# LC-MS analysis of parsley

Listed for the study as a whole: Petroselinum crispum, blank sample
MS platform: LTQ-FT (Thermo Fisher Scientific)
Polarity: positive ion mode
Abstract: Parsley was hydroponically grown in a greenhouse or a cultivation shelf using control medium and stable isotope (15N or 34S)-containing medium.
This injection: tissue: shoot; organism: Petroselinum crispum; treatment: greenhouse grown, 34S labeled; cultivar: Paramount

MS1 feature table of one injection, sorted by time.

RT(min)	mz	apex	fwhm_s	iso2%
59.75	769.1970	2.4e4	15	-
59.75	747.2114	1.7e4	18	-
59.80	801.2599	4.7e4	17	-
59.88	1117.2775	6.1e4	89	-
59.88	1049.3071	1.9e4	27	-
59.93	395.0970	1.7e5	30	3
59.93	1134.3082	6.6e4	92	24
59.93	413.1077	6.1e4	30	-
59.93	436.1237	5.8e4	26	-
59.93	654.0899	2.7e4	26	-
59.93	597.1001	2.4e4	34	-
59.93	581.1270	1.6e4	30	-
60.04	669.1802	3.0e4	18	-
60.04	861.2757	1.7e4	46	-
60.04	260.1478	1.7e4	29	-
60.18	309.1330	8.3e4	25	-
60.18	675.3571	4.6e4	19	-
60.18	710.3967	3.4e4	15	-
60.18	767.2410	3.0e4	25	-
60.18	513.3041	1.8e4	15	-
60.23	859.2664	3.9e4	24	-
60.30	933.3388	2.6e4	29	-
60.30	1175.3236	2.6e4	87	-
60.30	1011.2729	1.7e4	47	-
60.35	1192.3510	1.9e4	136	-
60.35	301.2158	1.6e4	69	-
60.40	807.1977	3.3e4	67	-
60.50	585.2713	1.6e4	52	-
60.54	703.1862	6.0e4	37	10
60.54	1048.3059	4.5e4	105	23
60.54	789.1865	2.4e4	120	-
60.54	617.2598	1.6e4	51	-
60.66	645.2920	1.3e5	19	-
60.66	661.2870	3.1e4	21	-
60.73	953.2367	5.1e4	55	18
60.80	470.2431	2.0e4	19	-
60.85	801.2619	3.0e4	33	-
60.85	1011.2784	1.5e4	22	-
61.00	697.2489	1.7e4	18	-
61.05	576.2841	2.4e4	12	-
61.10	867.2342	4.4e4	33	15
61.15	749.2281	1.6e4	24	-
61.19	653.1518	5.3e4	25	-
61.23	422.2381	1.9e4	21	-
61.41	841.2132	1.8e4	14	-
61.53	935.3507	6.5e4	23	16
61.53	989.2849	5.9e4	168	-
61.69	815.2387	2.2e4	16	-
61.69	504.2803	1.7e4	20	-
61.74	988.5374	1.7e4	163	-
61.80	439.3570	2.0e4	17	-
61.87	989.7844	6.3e4	157	-
61.87	990.0346	5.2e4	140	-
61.87	988.7870	3.5e4	162	-
61.93	828.4215	1.2e5	18	11
61.93	793.3844	6.1e4	18	-
61.93	811.3956	3.7e4	18	-
61.93	649.3431	1.5e4	18	-
61.99	576.2839	1.6e4	14	-
62.09	989.0357	4.7e4	172	-
62.09	990.2838	3.3e4	157	-
62.17	990.5345	1.8e4	116	-
62.34	309.1329	3.2e4	33	-
62.34	576.3008	2.4e4	23	-
62.65	919.3133	6.0e4	100	-
62.65	889.5015	1.6e4	51	-
62.72	1148.1717	7.6e4	84	-
62.72	890.0979	6.9e4	81	-
62.72	889.8989	5.6e4	68	-
62.72	1111.6213	5.4e4	81	-
62.72	918.9120	4.4e4	92	-
62.72	1114.5271	3.9e4	29	-
62.72	919.7146	3.6e4	78	-
62.72	557.7682	3.6e4	16	-
62.72	1113.8726	1.7e4	48	-
62.78	1111.8712	1.1e5	81	-
62.78	244.1906	9.4e4	22	-
62.78	890.4984	5.9e4	74	-
62.78	890.6982	4.1e4	74	-
62.84	1148.6460	1.8e5	96	-
62.84	1149.1266	1.5e5	96	-
62.84	890.2979	7.6e4	74	-
62.84	919.5135	4.8e4	91	-
62.84	889.6989	3.1e4	80	-
62.91	1148.4080	1.4e5	105	-
62.91	1113.3717	8.1e4	86	-
62.91	1149.6178	5.5e4	64	-
62.91	918.7107	2.6e4	92	-
63.02	1149.3699	1.0e5	96	-
63.02	919.1131	6.4e4	103	-
63.28	919.9149	1.8e4	121	-
63.47	1036.5067	1.2e5	34	14
63.47	1034.5100	5.7e4	30	-
63.57	996.0357	8.9e4	67	-
63.57	1327.3961	7.0e4	52	-
63.57	271.0600	4.8e4	34	-
63.69	995.5365	4.5e4	61	-
63.69	997.5346	2.2e4	61	-
63.78	316.2846	8.2e4	16	-
63.78	995.7871	7.0e4	61	-
63.78	995.2848	2.3e4	44	-
63.84	997.2834	4.4e4	67	-
63.84	997.7793	2.0e4	16	-
63.90	599.1760	1.7e4	22	-
63.96	997.0332	6.8e4	61	-
63.96	780.2485	2.0e4	31	-
63.96	763.2235	2.0e4	21	-
64.06	661.2860	3.1e4	22	-
64.06	677.2831	2.3e4	22	-
64.21	914.4483	4.5e4	24	-
64.39	1006.4964	1.0e5	34	16
64.39	705.1811	6.8e4	24	26
64.39	1004.5002	4.7e4	34	-
64.39	722.2073	3.7e4	29	-
64.39	541.1339	2.5e4	43	-
64.53	1118.5466	3.8e4	19	-
64.92	1328.7110	2.3e4	39	-
65.05	365.1954	4.5e4	26	-
65.05	1149.1161	2.9e4	32	-
65.05	382.2227	2.6e4	26	-
65.24	214.1801	2.9e4	32	-
65.30	887.4372	5.6e4	17	-
65.30	885.4406	2.4e4	17	-
65.35	705.1809	4.0e4	35	-
65.35	722.2071	2.6e4	30	-
65.35	541.1344	2.0e4	40	-
65.45	1148.6356	3.0e4	45	-
65.57	538.2626	4.5e4	29	-
65.57	671.3234	2.3e4	18	-
65.57	687.3006	1.8e4	14	-
65.61	649.3428	1.6e5	18	8
65.61	631.3323	5.6e4	18	-
65.61	469.2792	4.5e4	18	-
65.61	325.2372	4.1e4	18	-
65.61	487.2894	3.1e4	18	-
65.61	536.2686	2.5e4	29	-
65.68	199.9876	1.6e4	16	-
65.75	1004.4816	7.5e4	32	16
65.75	1002.4828	4.0e4	32	-
65.83	1118.5465	2.4e4	18	-
65.98	1029.5111	3.6e4	17	-
66.19	929.4469	6.6e4	17	-
66.19	927.4513	3.0e4	17	-
66.33	976.4822	2.1e4	24	-
66.33	1038.5227	1.6e4	24	-
66.51	1148.6416	2.3e4	63	-
66.59	1018.4813	7.2e4	21	-
66.59	1019.4973	3.9e4	31	-
66.59	667.2389	3.4e4	22	-
66.59	1016.4991	3.3e4	31	-
66.68	318.3001	1.9e5	20	-
66.84	301.2160	2.0e4	24	-
66.94	814.2685	1.5e4	104	-
67.06	541.1343	2.0e4	45	-
67.21	930.4786	5.2e4	17	-
67.21	751.3917	1.6e4	37	-
67.31	769.4004	5.9e4	50	13
67.31	957.4406	5.1e4	19	-
67.31	840.4582	2.5e4	53	-
67.31	955.4419	2.3e4	19	-
67.31	607.3471	2.2e4	45	-
67.36	1017.3346	1.1e5	105	-
67.36	822.4475	8.4e4	53	16
67.36	1356.4404	7.7e4	112	-
67.36	857.4270	2.7e4	15	-
67.36	787.4112	2.7e4	50	-
67.42	1017.5857	1.2e5	101	-
67.42	814.0686	1.6e4	107	-
67.54	1018.0861	6.3e4	109	-
67.54	1017.0820	5.1e4	98	-
67.54	1018.6049	1.6e4	53	-
67.64	856.4509	3.7e4	21	-
67.81	990.5015	4.4e4	21	-
67.81	988.5025	2.2e4	21	-
67.81	989.5212	1.7e4	21	-
67.84	814.4663	1.6e4	39	-
67.88	843.4475	6.9e4	20	-
67.88	968.3196	3.3e4	56	-
67.88	841.4526	3.0e4	20	-
67.88	968.1187	1.9e4	62	-
67.92	979.1077	1.7e4	28	-
67.99	968.5217	3.2e4	68	-
67.99	968.9218	2.0e4	62	-
67.99	358.2075	1.6e4	19	-
68.06	341.1808	5.6e4	23	-
68.16	968.7220	3.0e4	65	-
68.16	710.4176	2.3e4	20	-
68.22	622.3647	1.4e5	19	13
68.22	666.3908	9.2e4	19	15
68.22	297.1546	2.5e4	22	-
68.27	534.3127	1.4e5	19	12
68.27	578.3388	1.1e5	19	13
68.27	321.1725	2.8e4	22	-
68.27	365.1990	2.6e4	22	-
68.27	473.2609	1.6e4	19	-
68.33	429.2331	2.4e4	23	-
68.43	1064.5422	3.3e4	28	23
68.43	1062.5468	1.6e4	23	-
68.48	402.2336	1.6e5	23	7
68.48	385.2064	3.2e4	23	-
68.48	871.4427	2.3e4	14	-
68.54	367.1957	1.9e4	23	-
68.72	328.2850	2.9e4	18	-
68.99	1336.0857	1.4e5	27	-
68.99	1343.0421	6.2e4	30	-
68.99	583.2552	5.7e4	18	-
68.99	1002.0355	3.8e4	21	-
68.99	1016.2672	1.7e4	24	-
69.05	1338.0057	1.4e5	28	-
69.05	1002.5359	1.1e5	23	-
69.05	1343.3787	5.7e4	15	-
69.05	1342.0575	5.4e4	26	-
69.05	1001.7842	1.6e4	21	-
69.09	1002.2873	7.2e4	26	-
69.27	651.3590	2.1e4	18	-
69.33	903.4135	2.6e4	15	-
69.33	905.4114	2.5e4	15	-
69.37	262.2165	2.0e4	25	-
69.37	280.2272	2.0e4	23	-
69.44	956.4952	9.1e4	19	-
69.44	954.4964	4.0e4	19	-
69.44	1064.5365	2.9e4	26	-
69.44	1034.5276	1.9e4	20	-
69.60	1096.5621	1.6e4	19	-
69.64	301.2160	2.7e4	23	-
69.64	885.4575	2.2e4	17	-
70.06	632.3641	9.0e4	55	-
70.06	597.3268	5.6e4	61	-
70.06	637.3192	4.4e4	43	-
70.11	579.3162	5.1e4	53	-
70.11	653.2933	3.4e4	50	-
70.11	650.3743	2.2e4	57	-
70.11	636.3117	1.6e4	17	-
70.42	550.2578	1.4e5	18	-
70.42	1105.7956	1.7e4	30	-
70.42	1093.8070	1.6e4	30	-
70.48	1092.8184	1.8e5	25	-
70.56	1091.8115	9.7e4	25	-
70.56	1125.3272	3.4e4	21	-
70.56	1125.0816	2.3e4	23	-
70.56	1125.8262	2.3e4	26	-
70.56	199.1326	2.0e4	18	-
70.56	1101.8000	1.5e4	26	-
70.60	455.3844	1.9e4	23	-
70.60	291.1953	1.8e4	19	-
70.71	956.4963	7.4e4	18	14
70.71	954.4959	3.7e4	18	-
70.80	650.3270	4.7e4	19	-
70.80	648.3292	2.2e4	19	-
70.87	1032.5026	1.5e4	33	-
70.98	1032.5167	1.8e4	38	-
71.04	315.2315	2.3e4	98	-
71.14	135.1167	4.1e4	34	-
71.48	583.2549	1.0e5	24	-
71.60	942.3526	2.0e4	23	-
71.60	731.2698	1.6e4	19	-
71.66	713.2591	2.0e4	19	-
71.79	264.0864	2.8e4	23	-
71.87	376.2873	2.1e4	303	-
72.07	258.0757	2.9e4	19	-
72.12	659.3632	1.5e5	20	9
72.12	353.2682	1.2e5	20	-
72.12	497.3100	9.9e4	20	-
72.12	515.3213	6.3e4	20	-
72.12	699.3559	4.0e4	23	-
72.12	715.3295	3.2e4	20	-
72.53	198.1851	2.3e4	41	-
72.53	283.2054	2.1e4	47	-
72.53	336.2524	1.7e4	42	-
72.58	301.2158	1.5e4	69	-
72.76	821.5244	2.0e4	86	-
72.82	958.5074	2.6e4	18	-
72.86	426.1392	2.0e4	34	-
72.86	419.2270	1.6e4	27	-
72.89	722.4280	3.0e4	31	-
72.89	285.1332	2.9e4	24	-
72.89	583.2563	2.7e4	17	-
72.94	409.1618	3.2e4	34	-
72.99	425.1361	9.0e4	34	-
72.99	432.2380	6.8e4	30	-
72.99	418.2223	5.7e4	30	-
72.99	795.3335	2.7e4	21	-
72.99	488.2639	2.3e4	17	-
72.99	1168.7407	1.8e4	20	-
72.99	445.2333	1.7e4	37	-
73.05	209.0808	9.3e4	27	-
73.21	266.2324	1.9e5	42	-
73.21	249.2059	1.6e5	42	-
73.27	271.1877	1.9e4	36	-
73.33	639.2582	3.2e4	15	-
73.38	990.5995	8.3e4	18	-
73.38	491.2997	3.5e4	21	-
73.43	525.2453	8.2e4	24	-
73.43	307.2261	2.3e4	21	-
73.43	492.3047	1.9e4	27	-
73.46	509.2718	9.4e4	21	-
73.46	856.5114	3.6e4	17	-
73.46	353.2682	2.9e4	14	-
73.51	694.3994	1.4e5	19	-
73.51	677.3753	6.1e4	19	-
73.51	515.3198	2.3e4	10	-
73.61	253.0685	5.5e4	24	-
73.61	250.7083	2.9e4	23	-
73.61	253.1218	2.0e4	22	-
73.61	253.1279	1.6e4	28	-
73.69	812.4839	1.1e5	20	-
73.69	341.2505	2.6e4	181	-
73.69	255.5095	2.5e4	27	-
73.74	253.1156	2.9e4	25	-
73.78	511.2587	5.9e4	21	-
73.83	476.2764	1.2e5	18	-
73.92	345.2818	1.7e4	116	-
74.00	821.5313	2.3e4	62	-
74.14	366.1898	4.3e4	20	-
74.14	364.1937	2.3e4	20	-
74.21	277.1797	8.6e4	24	-
74.21	689.3966	3.3e4	20	-
74.21	262.1436	2.4e4	24	-
74.21	958.5106	1.8e4	13	-
74.34	208.1331	1.5e4	36	-
74.39	1072.3433	2.1e4	79	-
74.45	517.3529	6.4e4	19	-
74.45	304.2383	2.1e4	26	-
74.45	487.2904	2.0e4	18	-
74.51	645.3693	7.7e4	18	-
74.51	504.3164	4.6e4	26	-
74.51	573.3309	2.3e4	22	-
74.51	701.3355	2.0e4	18	-
74.65	387.1804	2.7e4	23	-
74.77	529.3026	2.2e4	25	-
74.83	601.3439	1.0e5	25	14
74.83	657.3099	2.6e4	21	-
75.10	575.3281	3.0e4	20	-
75.14	557.3174	1.2e5	24	15
75.14	613.2832	3.7e4	20	21
75.14	485.2774	2.5e4	24	-
75.40	615.4050	4.8e4	38	-
75.46	518.3241	1.7e5	25	-
75.46	513.2910	1.5e5	25	12
75.46	531.3009	4.2e4	19	-
75.46	352.2477	1.7e4	29	-
75.52	569.2570	5.7e4	28	-
75.52	441.2513	3.3e4	19	-
75.52	1072.5964	1.8e4	108	-
75.60	334.1283	6.3e4	21	-
75.66	603.1863	2.2e4	18	-
75.73	789.2895	2.4e4	21	-
75.73	565.1538	2.1e4	53	-
75.73	608.1633	1.8e4	22	-
75.81	600.1349	1.5e5	22	-
75.81	477.6058	1.3e5	28	-
75.81	735.1904	1.2e5	22	-
75.81	592.1502	9.4e4	28	-
75.81	469.6200	3.9e4	28	-
75.81	376.2877	3.4e4	104	-
75.81	304.1180	3.2e4	33	-
75.81	287.1313	2.1e4	26	-
75.81	502.2843	1.8e4	28	-
75.87	525.2306	1.7e5	18	-
75.87	590.2019	1.1e5	33	-
75.87	665.3499	1.1e5	45	-
75.87	487.2737	8.1e4	21	-
75.87	681.3253	6.6e4	59	-
75.87	328.1174	5.7e4	22	-
75.87	203.0339	4.6e4	22	-
75.87	290.0295	2.3e4	22	-
75.92	517.1846	7.8e4	20	-
75.92	397.2234	2.4e4	16	-
75.97	711.2439	3.8e4	21	-
75.97	284.2133	2.5e4	28	-
75.97	287.0293	1.6e4	24	-
76.02	839.5511	2.4e4	157	-
76.07	607.3473	1.5e5	63	-
76.07	625.3581	1.0e5	63	-
76.07	682.3328	2.8e4	47	-
76.14	678.4068	4.3e4	50	-
76.22	449.2528	4.5e4	19	-
76.30	488.3060	1.7e4	26	-
76.35	443.2485	8.5e4	22	-
76.35	481.2051	4.1e4	22	-
76.35	465.2303	3.4e4	22	-
76.35	353.1984	2.6e4	22	-
76.39	696.4161	2.0e5	21	10
76.39	679.3903	1.2e5	21	-
76.39	355.2837	3.8e4	21	-
76.39	499.3267	2.6e4	12	-
76.39	517.3379	2.1e4	21	-
76.57	565.1582	1.9e4	30	-
76.64	652.1652	1.7e4	34	-
76.70	262.1994	1.5e4	19	-
76.80	381.2118	1.2e5	20	-
76.80	421.2046	2.3e4	20	-
76.80	437.1786	1.7e4	17	-
76.84	399.2220	6.8e4	25	-
76.84	715.2750	4.1e4	17	-
76.84	309.1726	3.3e4	25	-
76.84	836.5547	2.3e4	246	-
77.12	405.3467	1.9e4	42	-
77.23	232.1694	2.1e4	22	-
77.27	186.1851	1.8e5	26	-
